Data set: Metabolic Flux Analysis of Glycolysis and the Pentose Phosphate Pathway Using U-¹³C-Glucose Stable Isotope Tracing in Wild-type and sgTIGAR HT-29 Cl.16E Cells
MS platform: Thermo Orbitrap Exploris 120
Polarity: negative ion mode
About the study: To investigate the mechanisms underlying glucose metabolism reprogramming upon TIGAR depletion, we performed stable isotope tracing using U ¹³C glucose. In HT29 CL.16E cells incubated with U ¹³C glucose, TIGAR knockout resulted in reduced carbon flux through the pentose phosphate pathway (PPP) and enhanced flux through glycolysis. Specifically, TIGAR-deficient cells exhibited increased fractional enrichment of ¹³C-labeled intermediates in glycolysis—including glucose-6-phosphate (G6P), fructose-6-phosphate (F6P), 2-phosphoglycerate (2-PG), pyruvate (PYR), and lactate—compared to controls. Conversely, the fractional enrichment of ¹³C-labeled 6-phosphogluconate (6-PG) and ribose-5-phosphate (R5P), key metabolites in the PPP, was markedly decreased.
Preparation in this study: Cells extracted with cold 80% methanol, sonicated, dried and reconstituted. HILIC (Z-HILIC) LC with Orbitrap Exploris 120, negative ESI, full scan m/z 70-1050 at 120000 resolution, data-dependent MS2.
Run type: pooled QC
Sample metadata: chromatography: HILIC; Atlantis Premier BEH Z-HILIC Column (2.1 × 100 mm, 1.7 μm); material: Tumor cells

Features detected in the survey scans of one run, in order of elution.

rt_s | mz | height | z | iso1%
22 | 298.0721 | 5.7e5 | - | -
22 | 656.5005 | 5.6e5 | - | -
22 | 85.9996 | 3.8e5 | - | -
23 | 492.0459 | 1.8e6 | - | -
23 | 751.2479 | 1.7e6 | 1 | 35
23 | 745.5023 | 1.5e6 | - | -
23 | 729.2969 | 1.4e6 | 1 | 47
23 | 279.1637 | 1.2e6 | - | -
23 | 753.2964 | 1.0e6 | - | -
23 | 864.5763 | 1.0e6 | - | -
23 | 713.3219 | 9.1e5 | 1 | 57
23 | 154.9905 | 9.1e5 | - | -
23 | 224.0280 | 8.5e5 | - | -
23 | 353.2002 | 8.3e5 | - | -
23 | 727.2810 | 8.0e5 | - | -
23 | 791.4866 | 7.5e5 | - | -
23 | 755.2938 | 7.5e5 | 1 | 61
23 | 318.9798 | 6.8e5 | - | -
23 | 293.2889 | 6.8e5 | - | -
23 | 850.5963 | 6.7e5 | - | -
23 | 731.3123 | 6.4e5 | - | -
23 | 78.8147 | 6.3e5 | - | -
23 | 427.0535 | 6.2e5 | - | -
23 | 717.4713 | 6.0e5 | - | -
23 | 397.2264 | 5.4e5 | - | -
23 | 121.2702 | 4.2e5 | - | -
23 | 475.2247 | 3.7e5 | - | -
23 | 101.0608 | 3.6e5 | - | -
23 | 693.2969 | 3.5e5 | - | -
23 | 78.8128 | 3.5e5 | - | -
23 | 381.2407 | 3.0e5 | - | -
23 | 239.0597 | 1.7e6 | - | -
23 | 289.0870 | 1.0e6 | - | -
23 | 472.0563 | 9.9e5 | - | -
23 | 340.2103 | 7.7e5 | - | -
23 | 187.0976 | 6.1e5 | - | -
23 | 669.2781 | 5.8e5 | - | -
23 | 852.6120 | 5.7e5 | - | -
23 | 78.5907 | 4.8e5 | - | -
23 | 385.2361 | 4.2e5 | - | -
23 | 298.1296 | 4.1e5 | - | -
23 | 475.2619 | 3.7e5 | - | -
23 | 379.2253 | 3.4e5 | - | -
23 | 295.2956 | 1.7e6 | - | -
23 | 685.2900 | 1.6e6 | 1 | 49
23 | 737.2322 | 1.4e6 | 1 | 47
23 | 347.2034 | 1.3e6 | - | -
23 | 271.2867 | 1.1e6 | - | -
23 | 157.0240 | 1.0e6 | - | -
23 | 75.7000 | 8.3e5 | - | -
23 | 705.2966 | 8.0e5 | - | -
23 | 307.2643 | 7.7e5 | - | -
23 | 630.4851 | 7.5e5 | - | -
23 | 691.2118 | 7.2e5 | - | -
23 | 170.0612 | 7.0e5 | - | -
23 | 425.0565 | 6.9e5 | - | -
23 | 559.4709 | 6.2e5 | - | -
23 | 695.3116 | 6.2e5 | - | -
23 | 395.2441 | 6.0e5 | - | -
23 | 75.9219 | 5.7e5 | - | -
23 | 824.5808 | 5.5e5 | - | -
23 | 819.5515 | 5.4e5 | - | -
23 | 827.5938 | 4.2e5 | - | -
23 | 282.2468 | 4.1e5 | - | -
23 | 828.6124 | 4.1e5 | - | -
23 | 826.5970 | 3.8e5 | - | -
23 | 225.1496 | 2.9e5 | - | -
23 | 162.9824 | 2.8e5 | - | -
23 | 297.3022 | 1.7e6 | - | -
23 | 299.3090 | 1.6e6 | - | -
23 | 201.0710 | 1.3e6 | - | -
23 | 802.5974 | 1.2e6 | - | -
23 | 171.1027 | 1.1e6 | - | -
23 | 267.2732 | 1.1e6 | - | -
23 | 309.1743 | 9.1e5 | - | -
23 | 533.4550 | 6.9e5 | - | -
23 | 277.1809 | 6.7e5 | - | -
23 | 693.2082 | 6.7e5 | - | -
23 | 667.2809 | 6.5e5 | - | -
23 | 712.3100 | 5.3e5 | - | -
23 | 90.0097 | 5.0e5 | - | -
23 | 607.2117 | 4.4e5 | - | -
23 | 562.4908 | 4.0e5 | - | -
23 | 346.2072 | 3.5e5 | - | -
23 | 300.0876 | 3.0e5 | - | -
24 | 184.9843 | 1.2e6 | - | -
24 | 269.2799 | 1.1e6 | - | -
24 | 267.2643 | 1.1e6 | - | -
24 | 200.0119 | 9.9e5 | - | -
24 | 158.0611 | 8.6e5 | - | -
24 | 771.5293 | 8.5e5 | - | -
24 | 341.2697 | 7.3e5 | - | -
24 | 91.0302 | 7.0e5 | - | -
24 | 774.5659 | 6.5e5 | - | -
24 | 838.5606 | 6.4e5 | - | -
24 | 87.8406 | 6.2e5 | - | -
24 | 166.0510 | 5.9e5 | - | -
24 | 73.0295 | 5.5e5 | - | -
24 | 669.4373 | 5.4e5 | - | -
24 | 561.4864 | 5.3e5 | - | -
24 | 353.2098 | 5.2e5 | - | -
24 | 112.0517 | 4.5e5 | - | -
24 | 986.7790 | 2.7e5 | - | -
24 | 722.5140 | 1.3e6 | 1 | 59
24 | 842.5917 | 1.2e6 | 1 | 63
24 | 112.9856 | 1.1e6 | - | -
24 | 321.2199 | 9.3e5 | - | -
24 | 804.5770 | 7.8e5 | 1 | 59
24 | 193.0869 | 5.2e5 | - | -
24 | 277.2173 | 1.3e6 | - | -
24 | 814.5605 | 1.3e6 | 1 | 53
24 | 357.1495 | 1.1e6 | - | -
24 | 762.5080 | 1.0e6 | 1 | 52
24 | 370.2784 | 9.9e5 | - | -
24 | 866.5912 | 7.0e5 | - | -
24 | 251.2016 | 6.9e5 | - | -
24 | 90.7313 | 6.8e5 | - | -
24 | 1012.7941 | 5.9e5 | - | -
24 | 865.5794 | 5.6e5 | - | -
24 | 422.3275 | 5.6e5 | - | -
24 | 152.0353 | 5.3e5 | - | -
24 | 149.0608 | 4.4e5 | - | -
24 | 372.2754 | 3.8e5 | - | -
24 | 831.5949 | 3.7e5 | - | -
24 | 263.2509 | 3.6e5 | - | -
24 | 738.5072 | 3.1e5 | - | -
25 | 776.5810 | 1.7e6 | 1 | 59
25 | 356.2629 | 1.6e6 | 1 | 28
25 | 748.5290 | 1.5e6 | 1 | 56
25 | 354.2472 | 1.4e6 | 1 | 23
25 | 165.0409 | 1.3e6 | - | -
25 | 799.5608 | 1.0e6 | - | -
25 | 269.2710 | 9.1e5 | - | -
25 | 653.2653 | 8.7e5 | - | -
25 | 764.5220 | 8.0e5 | 1 | 48
25 | 239.2016 | 7.8e5 | - | -
25 | 804.6124 | 7.7e5 | - | -
25 | 772.5299 | 7.3e5 | - | -
25 | 335.2205 | 6.4e5 | - | -
25 | 238.0721 | 6.3e5 | - | -
25 | 371.2817 | 4.8e5 | - | -
25 | 345.2436 | 4.7e5 | - | -
25 | 786.5289 | 4.4e5 | - | -
25 | 839.5633 | 3.6e5 | - | -
25 | 149.0096 | 3.6e5 | - | -
25 | 90.8427 | 3.3e5 | - | -
25 | 323.2341 | 3.1e5 | - | -
25 | 87.9521 | 2.9e5 | - | -
25 | 312.2543 | 2.6e5 | - | -
25 | 747.5163 | 1.4e6 | - | -
25 | 736.5134 | 1.4e6 | - | -
25 | 802.5602 | 1.3e6 | 1 | 40
25 | 242.2207 | 1.1e6 | - | -
25 | 776.5451 | 9.2e5 | 1 | 51
25 | 840.5760 | 8.9e5 | 1 | 67
25 | 309.2048 | 6.5e5 | - | -
25 | 774.5455 | 6.0e5 | - | -
25 | 812.5447 | 5.6e5 | 1 | 49
25 | 433.3323 | 4.6e5 | - | -
25 | 716.5232 | 4.6e5 | - | -
25 | 87.6166 | 4.5e5 | - | -
25 | 736.4923 | 4.4e5 | 1 | 70
25 | 734.4973 | 4.0e5 | - | -
25 | 801.5796 | 3.8e5 | - | -
25 | 580.2682 | 3.7e5 | - | -
25 | 791.5197 | 3.5e5 | - | -
25 | 719.4867 | 3.3e5 | - | -
25 | 868.6058 | 2.7e5 | - | -
25 | 664.4191 | 2.3e5 | - | -
25 | 764.5452 | 1.6e6 | 1 | 54
25 | 714.5078 | 1.4e6 | - | -
25 | 319.2279 | 8.6e5 | 1 | 18
25 | 237.1860 | 8.1e5 | - | -
25 | 830.5917 | 8.1e5 | - | -
25 | 299.1494 | 8.0e5 | - | -
25 | 742.5391 | 8.0e5 | - | -
25 | 299.0264 | 7.6e5 | - | -
25 | 343.2278 | 7.1e5 | - | -
25 | 87.8406 | 6.8e5 | - | -
25 | 760.5130 | 5.8e5 | 1 | 72
25 | 872.5635 | 5.2e5 | - | -
25 | 556.2679 | 4.8e5 | - | -
25 | 349.1445 | 4.5e5 | - | -
25 | 321.2436 | 4.3e5 | - | -
25 | 101.0608 | 4.3e5 | - | -
25 | 754.2970 | 3.6e5 | - | -
25 | 870.5475 | 3.6e5 | - | -
25 | 283.2279 | 3.4e5 | - | -
25 | 740.5230 | 3.0e5 | - | -
25 | 239.2419 | 2.9e5 | - | -
25 | 767.5416 | 2.6e5 | - | -
25 | 597.2027 | 2.5e5 | - | -
25 | 698.5125 | 2.4e5 | - | -
25 | 299.2592 | 1.9e6 | 1 | 21
25 | 342.2471 | 1.3e6 | 1 | 33
25 | 217.9764 | 5.4e5 | - | -
26 | 239.1289 | 1.6e6 | 1 | 20
26 | 144.0455 | 1.5e6 | - | -
26 | 773.5464 | 8.6e5 | - | -
26 | 737.5167 | 6.1e5 | - | -
